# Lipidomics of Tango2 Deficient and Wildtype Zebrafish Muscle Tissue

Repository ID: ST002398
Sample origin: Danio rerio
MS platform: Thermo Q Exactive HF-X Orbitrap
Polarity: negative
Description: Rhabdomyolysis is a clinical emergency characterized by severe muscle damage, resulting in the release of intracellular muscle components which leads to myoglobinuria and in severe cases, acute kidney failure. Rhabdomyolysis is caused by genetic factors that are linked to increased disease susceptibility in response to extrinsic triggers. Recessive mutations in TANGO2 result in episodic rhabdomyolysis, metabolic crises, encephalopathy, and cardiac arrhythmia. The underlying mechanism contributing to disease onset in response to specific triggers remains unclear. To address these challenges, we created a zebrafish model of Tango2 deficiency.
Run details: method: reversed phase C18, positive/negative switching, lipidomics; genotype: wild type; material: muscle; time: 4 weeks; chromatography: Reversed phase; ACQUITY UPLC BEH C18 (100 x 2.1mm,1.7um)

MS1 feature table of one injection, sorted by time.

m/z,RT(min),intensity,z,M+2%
472.3403,2.61,3.2e6,1,-
862.5876,2.61,8.5e5,1,-
846.0829,2.61,3.5e5,-,-
474.1043,2.61,3.1e5,-,-
570.2856,2.63,1.9e6,-,-
542.3001,2.63,1.0e6,1,-
456.3451,2.63,5.0e5,-,-
467.2985,2.63,3.9e5,-,-
413.2912,2.63,3.0e5,-,-
571.2903,2.65,1.2e6,1,-
367.0351,2.65,3.4e5,-,-
862.5273,2.65,3.4e5,-,-
483.2537,2.65,3.1e5,-,-
476.2794,2.68,6.3e6,1,-
425.3281,2.70,6.3e5,-,-
299.2594,2.70,6.0e5,-,-
1007.2634,2.70,3.1e5,-,-
338.2092,2.70,3.1e5,-,-
863.5501,2.72,8.2e5,-,-
399.3238,2.72,3.7e5,-,-
813.0737,2.72,3.0e5,-,-
492.3109,2.74,1.7e6,1,-
630.0451,2.74,6.8e5,-,-
267.2331,2.77,4.4e5,-,-
206.9726,2.77,3.6e5,-,-
544.3157,2.77,3.2e5,-,-
590.3482,2.79,3.8e6,1,-
552.3326,2.79,1.7e6,1,-
305.2491,2.79,6.7e5,1,-
464.3154,2.79,4.2e5,-,-
530.3265,2.81,2.8e6,1,-
362.2380,2.81,1.8e6,1,-
614.3481,2.84,6.2e6,1,10
554.3264,2.84,3.9e6,1,9
735.2992,2.84,8.7e5,1,-
560.0424,2.84,4.1e5,-,-
520.1778,2.84,3.7e5,-,-
501.0165,2.84,3.3e5,-,-
337.2063,2.86,1.5e6,-,-
640.3639,2.86,7.9e5,-,-
510.1485,2.86,7.9e5,-,-
429.0875,2.86,3.4e5,-,-
500.1202,2.88,3.1e6,1,61
329.2493,2.88,1.2e6,1,-
863.5069,2.88,8.2e5,-,-
307.1952,2.88,7.3e5,-,-
427.0907,2.88,7.1e5,-,-
538.0943,2.88,6.7e5,-,-
429.2977,2.88,6.6e5,1,-
580.3431,2.88,5.1e5,-,-
592.3156,2.88,4.1e5,-,-
411.2315,2.88,3.6e5,-,-
376.2534,2.88,3.0e5,-,-
536.0973,2.91,7.4e5,-,-
219.8453,2.91,3.1e5,-,-
509.2898,2.93,1.9e6,1,-
465.9748,2.93,3.2e5,-,-
568.3155,2.95,7.3e5,-,-
660.2181,2.95,5.2e5,-,-
1365.9809,2.95,3.0e5,-,-
388.2538,2.97,2.7e6,1,-
597.3065,2.97,2.6e6,1,-
473.4763,2.97,5.3e5,-,-
405.0877,2.97,4.2e5,-,-
483.2737,3.00,1.1e6,1,-
486.1486,3.00,7.1e5,-,-
489.2786,3.00,6.8e5,-,-
464.2795,3.00,6.5e5,-,-
377.0863,3.00,3.9e5,-,-
436.0278,3.00,3.1e5,-,-
502.2951,3.02,1.7e6,1,-
514.0937,3.02,7.3e5,-,-
395.3172,3.02,6.9e5,-,-
608.1427,3.02,4.7e5,-,-
1021.6327,3.02,4.6e5,-,-
480.1145,3.02,4.4e5,-,-
451.1803,3.02,3.4e5,-,-
467.2243,3.02,3.2e5,-,-
646.1166,3.02,3.0e5,-,-
476.1198,3.04,3.1e6,1,67
381.2327,3.04,1.3e6,-,-
616.3639,3.04,9.3e5,1,-
512.0965,3.04,5.9e5,-,-
436.2747,3.04,5.3e5,-,-
521.0221,3.04,3.3e5,-,-
919.1695,3.04,3.1e5,-,-
457.2520,3.07,2.0e6,1,-
403.0906,3.07,8.2e5,-,-
1026.6365,3.07,8.0e5,1,-
888.0658,3.07,4.5e5,-,-
283.1107,3.07,4.4e5,-,-
864.5367,3.07,4.3e5,-,-
610.1390,3.07,4.0e5,-,-
481.2580,3.07,3.2e5,-,-
487.1523,3.07,3.1e5,-,-
255.2334,3.09,3.9e6,1,-
496.1775,3.09,8.9e5,-,-
648.0472,3.09,6.7e5,-,-
364.2533,3.09,4.4e5,-,-
535.3056,3.09,3.9e5,-,-
379.3226,3.09,3.1e5,-,-
1007.2626,3.09,3.0e5,-,-
556.3424,3.11,6.1e5,-,-
821.0800,3.11,6.1e5,-,-
815.5185,3.13,5.0e5,1,-
681.0468,3.13,5.0e5,-,-
529.2849,3.13,3.1e5,-,-
339.2912,3.16,1.8e6,1,-
522.2850,3.18,7.8e5,-,-
425.2586,3.18,7.5e5,-,-
863.5962,3.18,4.2e5,-,-
863.5348,3.20,1.1e6,-,-
460.2845,3.20,4.2e5,-,-
796.4793,3.20,3.0e5,-,-
282.2525,3.22,1.8e6,-,-
906.1910,3.22,3.6e5,-,-
275.2024,3.24,2.6e6,-,-
1087.6966,3.24,1.5e6,1,33
1052.6531,3.24,8.5e5,1,32
376.2533,3.24,5.5e5,-,-
397.3329,3.24,5.1e5,-,-
469.2848,3.24,4.5e5,-,-
583.3446,3.24,4.3e5,-,-
543.3407,3.24,3.6e5,-,-
1061.6830,3.27,2.1e6,1,21
464.3154,3.27,1.1e6,-,-
556.3191,3.27,7.6e5,-,-
524.3369,3.27,5.4e5,-,-
585.3064,3.27,5.4e5,-,-
1583.0356,3.27,4.8e5,1,-
453.3597,3.27,4.5e5,-,-
435.2524,3.27,4.1e5,-,-
586.3114,3.27,4.1e5,-,-
566.1078,3.27,3.8e5,-,-
560.0423,3.27,3.7e5,-,-
630.3370,3.29,6.5e5,-,-
218.9014,3.29,6.4e5,-,-
1075.0782,3.29,3.4e5,-,-
437.3646,3.29,3.1e5,-,-
483.3189,3.29,3.0e5,-,-
321.2112,3.31,2.4e6,-,-
342.2657,3.31,1.7e6,1,-
698.2890,3.31,1.6e6,-,-
651.2876,3.31,1.5e6,1,-
911.5022,3.31,1.0e6,1,-
536.1650,3.31,9.2e5,1,-
459.1523,3.31,8.0e5,-,-
276.2051,3.31,6.6e5,-,-
675.2744,3.31,6.1e5,-,-
507.2739,3.31,5.2e5,-,-
448.2810,3.31,4.4e5,-,-
391.2261,3.31,4.3e5,-,-
367.0182,3.31,3.7e5,-,-
560.3374,3.31,3.5e5,-,-
637.3083,3.33,5.7e6,1,8
369.3019,3.33,1.8e6,1,-
437.2473,3.33,1.7e6,1,31
546.1936,3.33,1.4e6,1,-
597.3150,3.33,1.3e6,1,51
687.2651,3.33,8.0e5,-,-
544.3157,3.33,7.5e5,-,-
375.1276,3.33,6.0e5,-,-
463.2840,3.33,6.0e5,-,-
530.1301,3.33,4.1e5,-,-
1557.0168,3.33,3.8e5,1,-
561.3389,3.33,3.6e5,-,-
353.2154,3.33,3.5e5,-,-
523.4019,3.33,3.3e5,-,-
493.3911,3.33,3.2e5,-,-
427.3433,3.33,3.2e5,-,-
326.1881,3.33,3.1e5,-,-
863.5529,3.36,7.6e5,-,-
530.3042,3.36,6.6e5,-,-
447.1352,3.36,5.3e5,-,-
353.3065,3.36,5.2e5,-,-
411.3486,3.36,4.9e5,-,-
579.1523,3.36,4.6e5,-,-
839.0925,3.36,4.5e5,-,-
860.5131,3.36,4.4e5,1,-
577.1484,3.36,3.5e5,-,-
451.0187,3.36,3.4e5,-,-
1035.6663,3.38,1.2e6,1,-
447.2765,3.38,1.1e6,-,-
409.3331,3.38,9.7e5,1,-
351.2216,3.38,9.1e5,-,-
528.3109,3.38,8.8e5,-,-
811.5370,3.38,7.0e5,1,-
501.1964,3.38,5.9e5,-,-
851.1070,3.38,4.9e5,-,-
557.3217,3.38,4.8e5,-,-
517.2396,3.38,4.5e5,-,-
1309.5725,3.38,3.2e5,-,-
294.1830,3.38,3.1e5,-,-
791.5159,3.40,1.9e6,1,23
973.6309,3.40,1.0e6,1,-
453.1067,3.40,8.5e5,-,-
1068.7263,3.40,8.1e5,-,-
653.3033,3.40,5.2e5,-,-
547.1617,3.40,3.9e5,-,-
526.1358,3.42,3.4e6,1,64
674.2700,3.42,2.7e6,-,-
564.1104,3.42,8.9e5,-,-
1094.7427,3.42,4.9e5,-,-
322.2141,3.42,3.9e5,-,-
461.0034,3.42,3.3e5,-,-
699.2926,3.44,7.3e5,-,-
424.2862,3.44,6.0e5,-,-
921.1723,3.44,5.6e5,-,-
1307.5709,3.44,5.6e5,-,-
529.3058,3.44,4.9e5,-,-
207.1390,3.44,4.4e5,-,-
794.0764,3.44,3.5e5,-,-
562.1125,3.46,8.0e5,-,-
455.1035,3.46,4.9e5,-,-
488.1867,3.46,3.2e5,-,-
901.4514,3.46,3.2e5,-,-
592.3639,3.49,1.1e6,1,-
572.3856,3.49,1.1e6,-,-
347.0117,3.49,6.4e5,-,-
563.3629,3.49,4.3e5,-,-
796.0856,3.49,3.6e5,-,-
1765.9556,3.49,3.5e5,-,-
512.3640,3.51,1.2e6,-,-
532.3422,3.51,9.0e5,1,-
980.6758,3.51,6.2e5,1,-
548.3280,3.51,3.5e5,-,-
501.0159,3.53,3.1e5,-,-
999.6477,3.55,6.9e5,-,-
1013.7338,3.55,5.7e5,-,-
218.8903,3.55,4.4e5,-,-
350.2787,3.55,3.3e5,-,-
1006.6886,3.58,1.0e6,1,-
573.3149,3.58,4.6e5,-,-
846.0833,3.58,3.7e5,-,-
611.2078,3.58,3.4e5,-,-
841.5328,3.60,1.1e6,1,-
289.2962,3.60,5.5e5,-,-
514.1616,3.60,4.2e5,-,-
543.2984,3.60,3.3e5,-,-
546.3214,3.62,5.0e6,1,-
349.2756,3.62,1.4e6,-,-
862.6310,3.62,8.1e5,-,-
395.2477,3.62,4.9e5,-,-
575.3115,3.62,3.1e5,-,-
502.1360,3.64,6.7e6,1,57
538.1129,3.64,1.7e6,1,104
512.1647,3.64,1.0e6,-,-
610.2044,3.64,9.2e5,-,-
522.1936,3.64,9.1e5,-,-
506.1303,3.64,5.5e5,-,-
542.1072,3.64,5.2e5,-,-
500.1405,3.64,4.6e5,-,-
288.2933,3.67,3.0e6,-,-
634.3746,3.67,2.1e6,1,-
574.3537,3.67,1.6e6,1,-
429.1064,3.67,1.2e6,1,87
218.8944,3.67,1.1e6,-,-
413.2470,3.67,4.4e5,-,-
537.3538,3.67,3.7e5,-,-
839.0891,3.67,3.4e5,-,-
484.3326,3.69,2.4e6,-,-
863.5064,3.69,7.1e5,-,-
553.3275,3.69,6.2e5,-,-
612.2014,3.69,5.6e5,-,-
546.2837,3.69,3.5e5,-,-
994.6879,3.71,8.0e5,1,-
603.1606,3.71,3.8e5,-,-
269.2492,3.73,7.5e5,-,-
383.3175,3.73,7.3e5,-,-
987.6454,3.73,3.3e5,-,-
937.5175,3.73,3.2e5,-,-
763.4852,3.76,5.5e5,1,-
447.1088,3.76,4.0e5,-,-
623.3313,3.76,3.9e5,-,-
462.0602,3.78,3.9e6,1,104
528.1519,3.78,2.1e6,1,73
466.0536,3.78,1.3e6,1,-
401.1433,3.78,1.0e6,-,-
862.5858,3.78,7.9e5,-,-
472.0885,3.78,5.7e5,-,-
564.1293,3.78,5.3e5,-,-
390.3021,3.78,4.9e5,-,-
728.3112,3.78,4.7e5,-,-
524.3371,3.78,4.5e5,-,-
730.3075,3.78,4.2e5,-,-
455.1221,3.78,4.2e5,-,-
492.1462,3.78,4.2e5,-,-
453.1957,3.78,3.9e5,-,-
437.1940,3.78,3.8e5,-,-
474.0855,3.78,3.7e5,-,-
490.1616,3.78,3.6e5,-,-
1365.9809,3.78,3.5e5,-,-
444.1094,3.78,3.0e5,-,-
863.5283,3.80,1.1e6,-,-
464.3154,3.80,7.8e5,1,-
566.1254,3.80,4.5e5,-,-
423.3490,3.80,3.6e5,-,-
218.8987,3.83,1.1e6,-,-
489.2787,3.83,9.1e5,-,-
283.1108,3.83,5.7e5,-,-
577.3764,3.85,1.2e6,1,-
498.1935,3.85,9.8e5,1,-
813.0732,3.85,3.2e5,-,-
818.5346,3.85,3.1e5,-,-
516.1094,3.87,2.7e6,1,31
405.1066,3.87,2.6e6,1,59
514.1127,3.87,2.3e6,1,-
488.1653,3.87,8.9e5,-,-
482.1297,3.87,8.7e5,-,-
476.1403,3.87,6.7e5,-,-
203.0324,3.87,4.4e5,-,-
527.3566,3.87,4.3e5,-,-
767.5174,3.92,4.4e5,-,-
466.3313,3.94,3.5e6,1,-
526.3527,3.94,1.6e6,-,-
467.3751,3.94,7.2e5,-,-
504.3110,3.94,7.0e5,-,-
700.3671,3.94,5.9e5,-,-
683.3075,3.94,5.7e5,-,-
452.0991,3.94,4.0e5,-,-
413.1931,3.94,3.5e5,-,-
325.1850,3.97,2.0e6,1,-
423.1087,3.97,1.5e6,-,-
455.0991,3.97,6.1e5,-,-
619.4151,3.97,4.3e5,-,-
474.3031,3.97,4.1e5,-,-
680.3096,3.99,1.4e6,-,-
396.1174,3.99,1.1e6,1,32
397.2275,3.99,1.0e6,1,-
417.1097,3.99,9.5e5,-,-
462.1407,3.99,9.4e5,-,-
638.3665,3.99,7.2e5,1,-
436.0642,3.99,7.2e5,-,-
498.0712,3.99,6.2e5,1,81
218.9035,3.99,4.9e5,-,-
361.1948,3.99,3.9e5,-,-
458.1172,3.99,3.8e5,-,-
695.3970,3.99,3.2e5,-,-
560.0425,3.99,3.0e5,-,-
377.1436,4.01,6.2e6,1,-
277.2179,4.01,5.8e6,1,-
293.1800,4.01,4.3e6,1,-
442.0537,4.01,3.4e6,1,-
390.2695,4.01,3.2e6,1,-
309.1749,4.01,2.7e6,-,-
448.0886,4.01,2.5e6,1,49
353.2012,4.01,1.8e6,1,-
311.1696,4.01,1.6e6,1,-
420.1090,4.01,1.1e6,-,-
421.1079,4.01,9.9e5,-,-
337.2062,4.01,9.6e5,-,-
459.2951,4.01,9.5e5,1,-
365.2374,4.01,9.1e5,-,-
492.3472,4.01,8.9e5,1,-
321.2111,4.01,8.3e5,-,-
422.1094,4.01,7.9e5,-,-
403.0907,4.01,7.6e5,-,-
381.2325,4.01,7.6e5,-,-
468.1465,4.01,7.3e5,-,-
441.2535,4.01,7.2e5,-,-
425.1108,4.01,7.2e5,-,-
464.1522,4.01,7.0e5,-,-
419.1078,4.01,6.9e5,-,-
440.1198,4.01,5.2e5,-,-
297.1531,4.01,5.0e5,-,-
375.1487,4.01,4.5e5,-,-
552.3689,4.01,4.4e5,-,-
405.0888,4.01,4.3e5,-,-
453.0986,4.01,4.3e5,-,-
464.1365,4.01,4.0e5,-,-
387.1937,4.01,3.7e5,-,-
690.3377,4.01,3.5e5,-,-
645.4146,4.01,3.2e5,-,-
466.2950,4.04,4.5e6,1,4
439.3803,4.04,7.4e5,-,-
513.3272,4.04,3.9e5,-,-
580.3636,4.06,4.3e5,-,-
520.3422,4.06,3.6e5,-,-
789.5006,4.08,6.5e6,1,18
688.2178,4.08,3.0e5,-,-
455.1223,4.13,1.1e6,-,-
466.1354,4.13,7.3e5,-,-
548.2097,4.13,3.8e5,-,-
501.0158,4.13,3.4e5,-,-
528.1516,4.16,5.5e6,1,57
793.5329,4.16,1.7e6,1,21
532.1465,4.16,5.5e5,-,-
462.3003,4.18,3.4e6,1,-
564.1287,4.18,1.5e6,1,97
540.1286,4.18,7.5e5,-,-
568.1236,4.18,5.1e5,-,-
538.1808,4.18,4.8e5,-,-
504.1516,4.23,2.4e6,1,68
418.3007,4.23,1.9e6,1,-
920.5340,4.23,1.0e6,1,-
546.3316,4.23,8.2e5,-,-
550.0846,4.23,6.6e5,-,-
542.1257,4.23,6.0e5,-,-
438.3000,4.23,5.9e5,-,-
468.1318,4.23,4.8e5,-,-
